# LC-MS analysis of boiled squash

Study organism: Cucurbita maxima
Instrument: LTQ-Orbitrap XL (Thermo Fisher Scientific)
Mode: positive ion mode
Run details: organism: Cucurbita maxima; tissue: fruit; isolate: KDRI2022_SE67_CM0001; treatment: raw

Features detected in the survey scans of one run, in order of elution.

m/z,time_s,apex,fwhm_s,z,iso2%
282.221,3226,8.4e4,12,1,-
496.421,3227,1.7e5,21,1,-
1019.218,3227,1.5e5,50,1,76
998.289,3227,8.0e4,43,1,-
458.353,3229,7.5e4,25,-,-
457.350,3234,3.0e5,23,-,-
452.394,3234,1.1e5,23,1,-
1110.624,3234,1.0e5,15,2,-
483.344,3234,9.0e4,20,1,-
583.415,3235,4.7e5,14,1,-
565.404,3235,2.2e5,15,-,-
601.426,3235,1.8e5,14,1,-
615.404,3235,1.6e5,38,1,-
413.324,3238,2.3e5,25,1,-
235.175,3243,2.0e5,20,-,-
408.368,3243,7.8e4,25,-,-
1126.687,3247,6.4e5,359,-,-
436.399,3247,8.6e4,26,-,-
369.297,3249,1.9e5,22,-,-
589.428,3249,9.5e4,22,1,-
465.334,3249,8.4e4,15,1,-
235.185,3254,3.6e5,63,1,-
181.122,3254,1.3e5,15,-,-
566.407,3254,8.5e4,15,-,-
235.169,3255,9.9e4,34,-,-
685.436,3257,6.3e5,52,-,-
235.175,3257,2.6e5,32,-,-
831.523,3257,8.1e4,22,1,-
600.418,3260,1.1e5,12,-,-
235.173,3261,2.0e5,9,-,-
832.898,3261,9.7e4,82,-,-
215.125,3261,8.6e4,215,-,-
947.695,3263,1.2e5,330,-,-
1124.647,3267,9.8e4,9,-,-
659.522,3269,1.2e5,66,-,-
631.253,3269,9.5e4,11,1,-
822.409,3272,1.5e5,219,-,-
603.329,3275,9.5e4,12,-,-
158.964,3278,8.4e4,115,-,-
947.197,3281,1.4e5,59,-,-
575.503,3281,1.1e5,52,-,-
235.192,3281,9.9e4,35,-,-
235.175,3283,2.6e5,56,-,-
235.186,3283,2.5e5,51,-,-
1093.237,3283,7.5e4,40,-,-
948.698,3283,7.4e4,170,-,-
623.407,3284,1.3e5,25,1,-
584.418,3286,7.3e4,17,1,-
945.200,3289,2.3e5,52,-,-
235.169,3289,1.0e5,29,-,-
565.404,3289,7.4e4,15,1,-
1209.007,3294,1.2e5,51,1,-
615.496,3298,3.6e5,59,1,-
1182.991,3298,9.0e4,40,1,-
1078.264,3300,1.5e5,72,1,-
235.192,3300,1.1e5,33,-,-
948.197,3300,9.4e4,49,-,-
811.497,3300,7.4e4,23,1,-
256.263,3301,5.6e5,16,1,-
226.951,3304,1.6e5,109,-,-
683.483,3306,1.3e5,59,-,-
641.511,3306,1.2e5,33,1,-
1181.988,3306,1.1e5,39,-,-
1080.262,3306,8.3e4,72,-,-
929.225,3308,6.6e5,72,1,58
1208.004,3308,1.7e5,53,-,-
1077.263,3308,1.6e5,55,-,-
946.200,3309,1.6e5,52,-,-
235.169,3311,8.4e4,38,-,-
235.175,3315,2.9e5,40,-,-
926.268,3315,1.1e5,64,-,-
952.302,3318,9.4e4,41,1,40
1257.599,3318,7.4e4,29,1,-
1099.642,3320,1.8e5,21,1,26
569.799,3320,1.0e5,24,2,-
775.536,3320,9.3e4,21,1,-
1137.598,3320,7.4e4,26,1,-
236.178,3321,2.0e5,233,-,-
1189.611,3323,3.1e5,27,1,-
1144.700,3323,1.4e5,22,1,28
376.047,3323,1.1e5,13,-,-
924.270,3324,1.9e5,69,1,-
569.298,3324,1.5e5,22,1,-
1359.733,3324,1.1e5,24,2,-
457.350,3324,1.0e5,19,1,-
235.185,3329,3.1e5,84,-,-
413.324,3336,1.4e5,12,1,-
1109.665,3336,1.1e5,30,1,-
1201.550,3342,1.4e5,12,1,29
1185.545,3342,9.3e4,10,1,-
615.258,3345,5.6e5,15,1,-
1255.723,3345,2.2e5,17,1,37
1169.749,3345,8.3e4,15,1,26
593.253,3346,7.3e4,13,-,-
1109.680,3348,1.4e5,21,-,-
369.297,3348,1.0e5,19,1,-
589.244,3351,4.6e5,13,1,-
628.195,3352,2.3e5,18,1,-
656.226,3354,8.0e4,13,1,30
1239.927,3355,1.7e5,50,-,-
633.150,3355,1.4e5,13,1,28
577.480,3355,8.4e4,28,-,-
378.043,3357,1.1e5,25,-,-
235.186,3360,3.0e5,65,1,-
235.175,3360,2.5e5,23,-,-
376.049,3360,7.5e4,77,-,-
230.144,3361,7.8e4,231,-,-
1040.481,3364,1.2e5,53,-,-
378.045,3364,9.3e4,41,-,-
1240.931,3366,1.6e5,56,1,-
746.491,3367,1.1e5,50,-,-
710.518,3367,8.9e4,49,-,-
235.169,3368,9.8e4,10,-,-
687.442,3373,5.7e5,59,1,-
680.480,3373,2.8e5,44,-,-
601.425,3373,2.8e5,25,1,14
1272.731,3373,2.1e5,50,-,-
639.402,3373,1.7e5,34,-,-
736.543,3373,1.7e5,44,1,-
1225.832,3373,1.2e5,16,1,-
664.457,3373,1.2e5,50,1,-
613.242,3374,1.3e5,13,1,-
721.507,3374,7.3e4,35,-,-
1253.708,3376,8.2e4,15,1,-
1285.854,3377,7.0e5,20,1,37
1223.826,3377,3.2e5,18,1,-
663.454,3377,2.6e5,52,-,-
1271.728,3377,2.6e5,51,-,-
1251.927,3377,1.7e5,60,-,-
639.381,3377,1.5e5,22,-,-
681.484,3377,1.4e5,47,1,-
1226.915,3377,1.3e5,60,-,-
933.635,3377,1.0e5,50,-,-
640.405,3377,8.4e4,35,-,-
1363.856,3377,7.3e4,34,1,-
272.191,3379,2.7e5,233,-,-
282.279,3379,2.1e5,21,-,-
599.409,3379,1.2e5,37,-,-
626.417,3379,7.6e4,28,-,-
701.409,3385,2.4e5,59,1,-
1038.485,3385,1.5e5,46,1,-
1109.664,3385,1.5e5,34,1,-
1041.485,3385,1.0e5,44,-,-
1273.734,3385,9.1e4,51,-,-
821.406,3388,3.6e5,80,-,-
1252.931,3388,1.6e5,59,1,-
1225.912,3389,1.9e5,60,-,-
822.409,3392,1.4e5,65,-,-
832.397,3392,1.2e5,37,2,-
235.168,3392,8.6e4,7,-,-
1109.681,3401,1.4e5,19,-,-
589.480,3402,1.1e5,28,1,-
378.045,3402,8.6e4,23,-,-
821.907,3405,3.2e5,67,-,-
654.603,3405,7.2e4,34,-,-
229.141,3407,7.0e5,233,-,-
235.186,3407,2.6e5,20,1,-
471.105,3408,5.1e5,8,-,-
362.926,3408,3.9e5,5,-,-
430.914,3408,3.4e5,5,-,-
158.964,3408,3.2e5,8,-,-
294.939,3408,2.3e5,5,-,-
473.103,3408,2.3e5,8,-,-
750.407,3408,2.2e5,8,-,-
131.962,3410,6.9e5,6,-,-
100.510,3410,6.5e5,6,-,-
818.982,3410,6.4e5,6,1,35
105.954,3410,5.5e5,6,-,-
812.991,3410,5.1e5,6,1,-
143.959,3410,4.0e5,5,-,-
130.159,3410,3.2e5,6,-,-
293.233,3410,2.8e5,6,-,-
1139.652,3410,2.7e5,8,1,19
133.960,3410,2.6e5,8,-,-
645.272,3410,2.6e5,5,-,-
140.996,3410,2.0e5,5,-,-
257.162,3410,1.5e5,6,-,-
121.966,3410,1.4e5,9,-,-
553.261,3410,1.2e5,9,3,-
721.507,3410,1.2e5,6,-,-
484.978,3410,8.9e4,8,-,-
148.060,3410,8.5e4,6,-,-
570.325,3410,7.9e4,9,-,-
653.333,3412,4.8e5,5,2,-
1121.624,3412,4.0e5,8,1,-
578.284,3412,3.9e5,5,2,-
1278.721,3412,3.6e5,8,1,23
643.329,3412,3.3e5,6,2,-
1261.695,3412,3.3e5,5,1,-
444.288,3412,3.2e5,6,-,-
581.281,3412,1.9e5,5,2,-
1305.659,3412,1.5e5,6,1,-
1099.641,3412,1.5e5,8,-,-
103.508,3412,1.3e5,5,-,-
251.939,3412,1.3e5,6,-,-
570.301,3412,1.3e5,5,-,-
470.287,3412,1.2e5,6,-,-
257.933,3412,9.2e4,5,-,-
579.782,3412,8.4e4,5,-,-
235.962,3412,8.2e4,5,-,-
1123.601,3413,9.8e4,10,1,-
1143.606,3413,8.5e4,6,1,-
1116.668,3415,3.3e5,9,-,-
